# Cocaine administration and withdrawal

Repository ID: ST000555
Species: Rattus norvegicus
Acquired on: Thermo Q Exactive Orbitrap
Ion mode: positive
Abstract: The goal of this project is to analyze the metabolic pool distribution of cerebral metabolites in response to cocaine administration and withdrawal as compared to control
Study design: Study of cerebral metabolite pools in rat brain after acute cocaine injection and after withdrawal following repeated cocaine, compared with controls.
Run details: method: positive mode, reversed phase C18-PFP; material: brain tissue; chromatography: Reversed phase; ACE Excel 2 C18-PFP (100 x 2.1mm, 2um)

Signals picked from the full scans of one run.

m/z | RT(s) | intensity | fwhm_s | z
514.8 | 55 | 2.9e4 | 2 | -
391.1 | 55 | 2.8e4 | 2 | -
141.1 | 55 | 5.5e4 | 2 | -
194.2 | 55 | 3.9e4 | 3 | -
224.1 | 55 | 3.5e4 | 11 | -
231.1 | 55 | 3.0e4 | 6 | -
239.1 | 55 | 2.7e4 | 2 | -
130.8 | 56 | 1.0e5 | 2 | -
154.1 | 56 | 5.7e4 | 2 | -
277.3 | 56 | 5.6e4 | 2 | -
256.1 | 56 | 4.6e4 | 3 | -
348.2 | 56 | 4.3e4 | 2 | -
456.0 | 56 | 5.9e4 | 2 | 1
247.2 | 56 | 3.1e4 | 2 | -
534.0 | 56 | 7.0e4 | 2 | 1
880.9 | 56 | 3.4e4 | 2 | 1
304.9 | 56 | 2.7e4 | 4 | -
360.3 | 57 | 6.0e4 | 2 | -
388.9 | 57 | 2.8e4 | 3 | -
297.9 | 57 | 2.8e4 | 3 | -
487.0 | 58 | 8.2e4 | 2 | 1
179.0 | 58 | 6.4e4 | 3 | -
215.8 | 58 | 5.6e4 | 3 | -
318.9 | 58 | 3.3e4 | 2 | 1
256.1 | 59 | 2.7e4 | 2 | -
311.8 | 59 | 6.5e4 | 2 | 1
233.0 | 59 | 3.4e4 | 6 | -
157.2 | 59 | 5.4e4 | 3 | -
212.1 | 59 | 5.1e4 | 2 | -
265.1 | 59 | 4.2e4 | 2 | -
425.0 | 59 | 3.8e4 | 2 | 1
195.0 | 59 | 3.6e4 | 5 | -
286.0 | 60 | 5.9e4 | 4 | 1
238.1 | 60 | 3.2e4 | 3 | -
173.1 | 60 | 3.1e4 | 3 | -
219.1 | 60 | 1.2e5 | 3 | 1
946.0 | 60 | 8.3e4 | 2 | 1
148.1 | 61 | 6.8e4 | 3 | -
149.2 | 61 | 2.8e4 | 8 | -
837.3 | 61 | 2.6e4 | 8 | -
